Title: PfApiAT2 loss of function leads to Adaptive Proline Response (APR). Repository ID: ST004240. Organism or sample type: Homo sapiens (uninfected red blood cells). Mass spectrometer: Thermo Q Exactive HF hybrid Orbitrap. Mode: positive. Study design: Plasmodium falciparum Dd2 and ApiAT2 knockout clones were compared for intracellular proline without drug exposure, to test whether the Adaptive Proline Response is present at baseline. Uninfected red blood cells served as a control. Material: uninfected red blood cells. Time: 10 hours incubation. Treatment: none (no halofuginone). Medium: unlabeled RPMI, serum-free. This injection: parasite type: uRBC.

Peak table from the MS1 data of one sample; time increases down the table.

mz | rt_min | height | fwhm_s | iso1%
186.213 | 15.14 | 4.6e5 | 10 | -
798.261 | 15.14 | 2.6e5 | 1 | -
186.215 | 15.15 | 3.7e5 | 3 | -
796.947 | 15.15 | 2.6e5 | 4 | -
797.053 | 15.16 | 3.1e5 | 2 | -
757.549 | 15.16 | 2.3e5 | 3 | -
797.106 | 15.16 | 3.0e5 | 2 | -
757.250 | 15.16 | 2.7e5 | 1 | -
797.001 | 15.20 | 3.2e5 | 1 | -
721.288 | 15.20 | 2.5e5 | 2 | -
757.300 | 15.21 | 3.3e5 | 5 | -
757.350 | 15.22 | 3.7e5 | 2 | -
141.958 | 15.23 | 1.3e6 | 3 | -
797.053 | 15.23 | 2.5e5 | 2 | -
102.128 | 15.23 | 1.1e6 | 6 | -
757.250 | 15.23 | 3.3e5 | 3 | -
721.238 | 15.25 | 2.7e5 | 1 | -
102.128 | 15.26 | 1.0e6 | 3 | -
721.287 | 15.27 | 3.0e5 | 1 | -
797.159 | 15.28 | 3.5e5 | 2 | 22
118.087 | 15.28 | 7.8e5 | 17 | -
118.065 | 15.28 | 6.7e5 | 2 | -
796.948 | 15.28 | 2.7e5 | 3 | -
797.317 | 15.29 | 2.4e5 | 2 | -
186.213 | 15.30 | 4.1e5 | 9 | -
721.191 | 15.31 | 2.7e5 | 3 | -
102.128 | 15.31 | 9.1e5 | 3 | -
104.107 | 15.34 | 2.5e5 | 4 | -
141.958 | 15.34 | 1.3e6 | 5 | -
102.128 | 15.34 | 1.1e6 | 2 | -
186.230 | 15.34 | 4.7e5 | 60 | -
757.449 | 15.34 | 3.8e5 | 1 | -
124.087 | 15.34 | 3.0e5 | 48 | -
721.285 | 15.36 | 3.0e5 | 2 | -
141.958 | 15.38 | 1.3e6 | 5 | 5
757.300 | 15.38 | 3.1e5 | 2 | -
186.213 | 15.38 | 4.1e5 | 12 | -
797.103 | 15.38 | 2.7e5 | 2 | -
796.894 | 15.38 | 2.7e5 | 1 | -
797.052 | 15.39 | 4.2e5 | 1 | -
721.239 | 15.39 | 2.8e5 | 2 | -
757.151 | 15.42 | 3.0e5 | 2 | -
757.351 | 15.43 | 5.0e5 | 1 | -
141.958 | 15.43 | 1.4e6 | 3 | -
215.089 | 15.43 | 3.1e5 | 2 | -
721.286 | 15.44 | 2.7e5 | 2 | -
118.087 | 15.45 | 8.0e5 | 3 | -
75.100 | 15.45 | 5.7e5 | 5 | -
797.053 | 15.45 | 2.8e5 | 2 | 25
102.128 | 15.46 | 1.1e6 | 4 | -
182.985 | 15.47 | 1.5e6 | 92 | -
186.213 | 15.47 | 5.2e5 | 4 | -
757.150 | 15.47 | 2.8e5 | 1 | -
757.249 | 15.47 | 3.1e5 | 1 | -
186.228 | 15.47 | 4.1e5 | 12 | -
757.399 | 15.50 | 2.4e5 | 2 | -
124.087 | 15.51 | 2.5e5 | 6 | -
797.000 | 15.51 | 3.6e5 | 2 | -
102.128 | 15.52 | 1.0e6 | 2 | -
797.157 | 15.53 | 2.8e5 | 4 | -
186.213 | 15.54 | 4.1e5 | 6 | -
757.299 | 15.54 | 2.5e5 | 3 | -
797.211 | 15.54 | 2.5e5 | 1 | -
102.128 | 15.55 | 1.1e6 | 4 | -
75.100 | 15.56 | 6.4e5 | 14 | -
141.958 | 15.57 | 1.4e6 | 7 | -
757.149 | 15.58 | 2.6e5 | 5 | -
124.087 | 15.59 | 2.6e5 | 11 | -
186.214 | 15.61 | 3.6e5 | 2 | -
797.053 | 15.61 | 2.3e5 | 7 | -
186.214 | 15.62 | 4.4e5 | 8 | -
721.335 | 15.62 | 2.6e5 | 2 | -
757.351 | 15.62 | 2.6e5 | 3 | -
797.106 | 15.62 | 2.3e5 | 6 | -
141.958 | 15.63 | 1.5e6 | 9 | -
757.299 | 15.63 | 2.6e5 | 1 | -
757.250 | 15.64 | 2.5e5 | 11 | -
102.128 | 15.66 | 1.1e6 | 3 | -
186.213 | 15.66 | 5.0e5 | 18 | -
757.199 | 15.68 | 2.9e5 | 1 | -
186.213 | 15.70 | 4.6e5 | 5 | -
757.400 | 15.71 | 2.7e5 | 7 | -
757.201 | 15.73 | 2.7e5 | 2 | -
797.000 | 15.73 | 2.3e5 | 7 | -
118.087 | 15.74 | 8.3e5 | 18 | -
215.089 | 15.75 | 3.3e5 | 5 | -
141.958 | 15.77 | 1.5e6 | 2 | -
186.215 | 15.78 | 5.1e5 | 5 | -
187.219 | 15.78 | 2.5e5 | 18 | -
797.159 | 15.81 | 2.6e5 | 4 | -
141.959 | 15.81 | 1.4e6 | 1 | -
757.251 | 15.81 | 3.6e5 | 2 | -
102.128 | 15.82 | 9.8e5 | 2 | -
141.958 | 15.83 | 1.4e6 | 1 | -
102.128 | 15.83 | 1.1e6 | 2 | -
721.288 | 15.83 | 2.4e5 | 2 | -
757.300 | 15.84 | 4.9e5 | 2 | -
721.144 | 15.84 | 2.4e5 | 2 | 66
186.214 | 15.86 | 4.1e5 | 2 | -
757.349 | 15.86 | 3.0e5 | 2 | -
75.100 | 15.88 | 6.9e5 | 4 | -
206.654 | 15.88 | 3.9e5 | 12 | -
141.958 | 15.89 | 1.4e6 | 5 | -
102.128 | 15.94 | 1.2e6 | 3 | -
187.219 | 15.94 | 2.3e5 | 6 | -
721.334 | 15.96 | 2.7e5 | 2 | -
797.106 | 15.97 | 2.8e5 | 3 | -
757.301 | 15.97 | 2.7e5 | 2 | -
146.165 | 15.98 | 2.1e6 | 65 | -
